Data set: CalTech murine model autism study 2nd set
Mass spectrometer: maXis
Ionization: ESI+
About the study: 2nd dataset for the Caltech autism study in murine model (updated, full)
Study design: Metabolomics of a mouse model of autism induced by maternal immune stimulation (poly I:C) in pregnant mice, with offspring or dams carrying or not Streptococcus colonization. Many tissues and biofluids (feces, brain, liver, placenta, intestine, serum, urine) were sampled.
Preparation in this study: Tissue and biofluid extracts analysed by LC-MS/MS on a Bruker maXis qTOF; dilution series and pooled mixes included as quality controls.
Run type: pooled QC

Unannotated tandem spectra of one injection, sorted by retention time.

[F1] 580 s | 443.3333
High	443.335
Mid	344.123, 301.852, 185.152, 382.808, 306.838, 344.894, 320.887, 342.891, 162.907

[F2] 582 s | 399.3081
High	399.310
Mid	287.141, 186.116, 90.939, 362.293, 397.082, 214.967, 292.804, 83.024, 175.036

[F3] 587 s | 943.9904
High	943.994
Mid	274.092, 158.962, 542.881, 598.718, 796.578, 267.117, 911.478, 424.769, 630.622

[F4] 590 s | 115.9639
High	115.964, 74.938
Mid	87.002, 74.925, 75.949, 102.945, 92.947

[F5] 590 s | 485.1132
High	485.114
Mid	349.211, 393.826, 481.678, 447.124, 136.991, 418.792, 327.793, 135.982, 211.956

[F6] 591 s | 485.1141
High	485.113
Mid	396.764, 395.395, 440.136, 383.851, 345.039, 426.940, 115.964, 288.915, 184.888

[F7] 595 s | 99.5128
High	97.010, 96.010, 87.004
Mid	87.997

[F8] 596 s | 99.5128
High	97.010, 88.005, 96.009
Mid	78.999, 89.001, 93.958, 98.007, 97.028, 90.943

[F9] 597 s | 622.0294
High	622.029
Mid	619.375, 331.209, 477.998, 332.937, 456.014, 560.147, 250.888, 558.027, 620.376

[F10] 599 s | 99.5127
High	97.009
Mid	98.008, 89.001, 92.999, 92.937, 94.945

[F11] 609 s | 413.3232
High	413.322
Mid	83.023, 215.084, 372.849, 389.275, 333.798, 162.907
Low	396.331, 259.835, 368.894

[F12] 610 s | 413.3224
High	413.321
Mid	370.871, 80.947, 385.244, 307.379, 354.860, 230.989, 292.042, 369.804, 215.069

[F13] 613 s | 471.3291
High	471.329
Mid	202.968, 240.940, 382.877, 408.986, 162.906, 411.701, 430.747, 164.919, 422.891

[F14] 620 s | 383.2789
High	383.277
Mid	317.937, 264.877, 177.031, 353.348, 87.043, 144.031, 259.154, 344.079
Low	291.029

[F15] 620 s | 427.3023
High	427.306
Mid	425.367, 382.039, 425.329, 333.848, 229.070, 421.980, 294.766, 425.299, 172.942

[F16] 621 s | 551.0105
High	536.979, 537.015, 160.187, 511.700, 357.949, 527.511, 391.931, 244.147, 174.030, 493.336

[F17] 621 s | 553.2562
High	553.258
Mid	528.996, 536.994, 133.087, 538.483, 539.503, 529.495, 455.012, 528.477, 115.960

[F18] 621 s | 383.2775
High	383.277
Mid	360.202, 260.918, 308.848, 199.026, 247.883, 145.037, 381.768, 253.904, 381.349

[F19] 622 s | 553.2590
High	553.259
Mid	537.005, 539.504, 527.986, 528.994
Low	478.728, 529.488, 301.946, 528.520, 340.927

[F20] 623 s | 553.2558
High	553.259
Mid	539.491, 527.990, 95.010, 537.993, 551.340, 536.996
Low	427.816, 257.238, 528.986

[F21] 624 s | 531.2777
High	119.084, 397.204
Mid	133.064, 263.129, 508.054, 238.865, 514.038, 119.137, 151.004, 279.124

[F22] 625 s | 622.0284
High	622.026
Mid	540.008, 573.671, 284.817, 532.663, 619.350, 467.811, 247.930, 290.932, 372.974

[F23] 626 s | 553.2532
High	553.257
Mid	527.997, 536.985, 538.018, 528.489, 537.505, 95.008, 537.995, 115.966, 523.949

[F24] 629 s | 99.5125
High	97.010, 88.006
Mid	87.003, 98.005

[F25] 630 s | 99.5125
High	97.010, 88.004
Mid	74.939, 87.011, 98.006, 88.023, 96.020

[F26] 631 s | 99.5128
High	97.010, 88.005
Mid	97.993, 98.006, 96.008, 74.937, 85.002, 96.986, 89.006, 97.072

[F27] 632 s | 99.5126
High	97.009
Mid	98.005, 88.023, 92.947, 89.001, 94.943

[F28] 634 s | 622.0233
High	622.029
Mid	331.950, 540.001, 540.033, 619.391, 614.023, 506.695, 530.701, 570.042, 97.068

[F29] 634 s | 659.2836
High	659.288
Mid	597.695, 638.321, 269.830, 327.089, 554.637, 607.972, 641.547, 262.834, 335.002

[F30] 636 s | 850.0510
High	807.999
Mid	809.017, 292.000, 320.921, 543.961, 563.967, 599.712, 805.519, 492.667, 808.084

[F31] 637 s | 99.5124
High	97.008, 99.513
Mid	98.006, 74.937

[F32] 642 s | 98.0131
High	86.504

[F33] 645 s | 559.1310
High	559.132
Mid	373.100, 225.057, 556.366
Low	456.775, 557.377, 461.684, 462.394, 172.946, 538.935

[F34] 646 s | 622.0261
High	622.027
Mid	175.132, 393.977, 620.367, 619.369, 541.014, 539.999, 233.177, 204.156, 176.135

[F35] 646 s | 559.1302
High	559.131
Low	87.046, 524.338, 555.870, 445.280, 220.906, 502.499, 243.289, 136.063, 496.743

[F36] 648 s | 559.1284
High	559.131
Mid	537.503, 83.023, 519.932, 373.098, 207.042, 487.115, 238.918, 358.788, 556.373

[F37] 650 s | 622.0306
High	622.033, 117.090
Mid	619.363, 619.176, 249.018, 233.180, 316.709, 247.939, 337.117, 393.964

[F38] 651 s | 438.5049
High	438.505
Mid	183.009, 418.190, 366.187, 375.795, 410.794, 354.191, 392.859, 158.965, 225.143

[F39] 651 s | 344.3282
High	284.294
Mid	285.299, 324.326, 342.236, 216.884, 281.907, 133.106, 262.832, 250.854, 325.335

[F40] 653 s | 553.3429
High	553.349
Mid	536.989, 528.005, 528.994, 550.863, 80.946, 453.097, 530.331, 539.001, 428.770

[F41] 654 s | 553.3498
High	553.347
Mid	527.986, 550.855, 489.805, 540.004, 550.816, 446.754, 537.004, 133.975, 258.174

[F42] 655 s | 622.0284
High	622.032
Mid	619.369, 540.006, 619.444, 351.955, 619.897, 317.095, 620.378, 294.913, 539.967

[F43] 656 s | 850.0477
High	808.003, 850.045
Mid	808.990, 675.980, 462.024, 431.947, 323.000, 451.953, 737.231, 805.536

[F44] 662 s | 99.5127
High	97.010
Mid	97.032, 83.087, 92.944, 98.012

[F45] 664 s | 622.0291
High	622.032
Mid	619.361, 540.015, 554.740, 413.981, 409.783, 620.364, 164.919, 614.564, 478.961

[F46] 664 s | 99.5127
High	97.010
Mid	89.004, 88.005, 89.955

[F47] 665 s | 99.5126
High	97.010, 88.005, 98.007
Mid	74.935, 83.997, 92.950

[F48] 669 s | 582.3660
High	582.370
Mid	87.043, 579.889, 203.129, 579.838
Low	429.289, 580.391, 200.121, 184.882, 534.782

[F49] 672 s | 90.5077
High	88.006, 88.121

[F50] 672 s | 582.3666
High	582.369
Mid	579.885, 200.117, 560.843, 286.286, 561.661, 546.116, 190.887, 229.131, 287.689

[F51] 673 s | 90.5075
High	88.005, 88.510, 87.007, 78.935

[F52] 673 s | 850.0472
High	808.002
Mid	808.998, 850.045, 212.916, 675.965, 780.505, 550.618, 135.970, 247.892, 360.323

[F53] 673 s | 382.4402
High	382.441
Mid	351.726, 191.176, 215.888, 362.793, 171.115, 243.078, 283.024, 107.966, 241.007

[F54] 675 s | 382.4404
High	382.440
Mid	362.297, 338.341, 103.129, 242.286, 158.900, 275.199, 310.812, 251.908, 364.796

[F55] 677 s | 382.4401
High	382.440
Mid	230.847, 87.042
Low	114.091, 147.012, 357.826, 133.971, 338.350, 340.803, 278.797

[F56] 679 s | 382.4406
High	382.439
Mid	195.008, 331.307, 353.884, 321.318, 326.007, 243.102, 222.012, 133.979, 252.941

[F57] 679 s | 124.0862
High	124.084
Mid	115.969, 116.968
Low	96.941

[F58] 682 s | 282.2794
High	267.279, 279.906, 233.902, 129.089, 258.904, 242.277, 210.886, 118.967, 243.886, 203.868

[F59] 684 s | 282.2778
High	122.105, 258.900, 259.905, 124.114, 233.881, 116.968, 84.089, 279.901, 228.867, 253.860

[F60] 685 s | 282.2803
High	243.882, 261.900, 233.904, 242.278, 167.025, 269.154, 118.964, 279.293, 139.985, 241.254

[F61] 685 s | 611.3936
High	611.390
Mid	609.412, 608.910, 87.045
Low	175.135, 504.686, 609.333, 142.130, 202.970, 609.067

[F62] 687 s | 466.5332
High	466.534
Mid	90.979, 263.963, 423.794, 384.749, 399.471, 134.996, 445.903, 239.200, 283.062

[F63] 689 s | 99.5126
High	97.010, 99.514, 98.006
Mid	97.511, 83.087

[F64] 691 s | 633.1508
High	633.149
Mid	373.090, 374.109, 227.031, 355.079, 299.066
Low	372.105, 371.096, 610.404, 358.072

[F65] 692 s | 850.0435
High	807.999, 850.052
Mid	808.999, 431.948, 675.973, 219.024, 568.740, 348.951, 189.116, 577.095

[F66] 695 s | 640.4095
High	640.413
Mid	637.934, 638.439
Low	171.020, 637.147, 551.694, 87.046, 505.683, 620.890, 258.174

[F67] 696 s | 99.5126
High	97.010
Mid	88.004, 74.939, 98.008, 97.115

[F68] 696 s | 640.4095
High	640.411
Mid	637.932, 638.431
Low	87.044, 617.407, 619.396, 203.130, 200.125, 385.757, 325.209

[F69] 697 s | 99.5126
High	97.009, 88.005
Mid	98.005, 87.008, 92.944

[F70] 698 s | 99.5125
High	97.009
Mid	88.005, 87.000, 98.006, 92.946, 97.117, 78.928, 87.984, 88.999, 74.933

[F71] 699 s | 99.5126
High	97.011, 88.004, 74.940
Mid	88.034, 84.944

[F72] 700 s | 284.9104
High	230.887, 233.896, 279.897, 261.903, 280.903, 262.907, 243.287, 242.296, 259.041, 119.084

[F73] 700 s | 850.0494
High	808.000, 850.053
Mid	675.988, 284.811, 676.970, 293.208, 724.496, 737.512, 750.006, 471.962

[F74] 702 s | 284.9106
High	261.900, 251.913, 238.877, 242.279, 243.887, 233.900, 228.894, 279.894, 220.866
Mid	235.904

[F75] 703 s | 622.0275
High	622.025
Mid	619.367, 393.975, 273.740, 175.137, 184.891, 573.342, 168.114, 620.364, 550.704

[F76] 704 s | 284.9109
High	279.903, 263.895, 262.894, 261.895, 238.867, 234.897, 251.893, 258.889, 277.909, 283.283

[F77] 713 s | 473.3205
High	361.192, 473.316, 417.256, 249.068, 362.190
Mid	471.329, 218.097, 305.137, 419.269, 418.247

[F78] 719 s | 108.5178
High	98.013, 97.012, 106.006, 91.010
Mid	97.950

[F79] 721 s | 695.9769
High	695.967, 87.042
Mid	675.950, 203.124, 117.091, 675.456, 208.914, 258.163, 162.901, 208.113

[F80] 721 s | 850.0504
High	807.990
Mid	284.817, 166.919, 808.998, 534.399, 175.132, 362.935, 800.807, 173.994, 807.911

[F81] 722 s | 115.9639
High	115.964
Mid	92.948, 110.960, 104.957, 93.956, 102.929, 91.962

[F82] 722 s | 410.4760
High	410.474
Mid	301.671, 389.285
Low	155.018, 193.054, 289.939, 282.807, 388.777, 277.913, 285.823

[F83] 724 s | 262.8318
High	261.130
Mid	251.909, 243.884, 245.880, 80.949, 237.896, 195.003, 233.902, 116.975, 238.909

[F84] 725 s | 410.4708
High	410.472
Low	283.891, 378.789, 380.769, 230.886, 354.855, 261.894, 392.275, 262.899, 355.343

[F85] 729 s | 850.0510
High	807.998
Mid	145.092, 675.961, 846.523, 388.909, 809.010, 165.944, 359.943, 462.986, 805.532

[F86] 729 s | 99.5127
High	97.010, 88.003
Mid	92.949, 89.001

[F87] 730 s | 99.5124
High	99.513, 97.010, 88.005
Mid	98.009
Low	88.790

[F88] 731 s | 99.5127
High	97.008, 98.004, 88.008
Mid	76.933

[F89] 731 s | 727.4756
High	727.473
Mid	725.497, 724.997, 87.044
Low	704.470, 704.977, 685.440, 686.448, 203.131, 316.208

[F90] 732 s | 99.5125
High	97.008, 99.513, 88.004
Mid	79.501, 89.502

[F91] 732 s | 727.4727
High	727.474
Mid	724.998, 725.494, 87.045
Low	685.431, 704.976, 704.465, 664.466, 686.436, 675.460

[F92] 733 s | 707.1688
High	707.167
Mid	87.044, 705.471, 233.176, 704.138, 704.484, 225.042, 447.109
Low	357.068, 300.066

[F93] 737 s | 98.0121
High	98.010, 90.507

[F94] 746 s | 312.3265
High	312.323
Mid	184.887, 105.036, 310.271, 161.969, 289.994, 255.268, 223.066, 279.066, 121.098

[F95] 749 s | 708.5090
High	495.260, 607.393, 663.455, 708.516, 705.461, 706.138, 706.477, 705.812, 664.459, 551.333

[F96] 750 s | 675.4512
High	675.452
Mid	672.971, 673.463, 663.462, 673.515, 632.439
Low	546.318, 99.079, 652.954, 181.951

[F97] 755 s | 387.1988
High	387.199, 385.288
Mid	385.255, 107.968, 341.191, 143.961, 80.945, 140.005, 283.164, 218.108

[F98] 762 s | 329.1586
High	329.156, 263.888
Mid	162.904, 265.890, 245.877, 284.894, 170.996, 283.137, 280.921, 304.684

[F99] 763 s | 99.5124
High	97.011
Mid	88.004, 92.949

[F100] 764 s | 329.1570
High	329.157, 263.893
Mid	284.815, 230.888, 162.915, 264.872, 158.970, 260.893, 115.969, 233.900
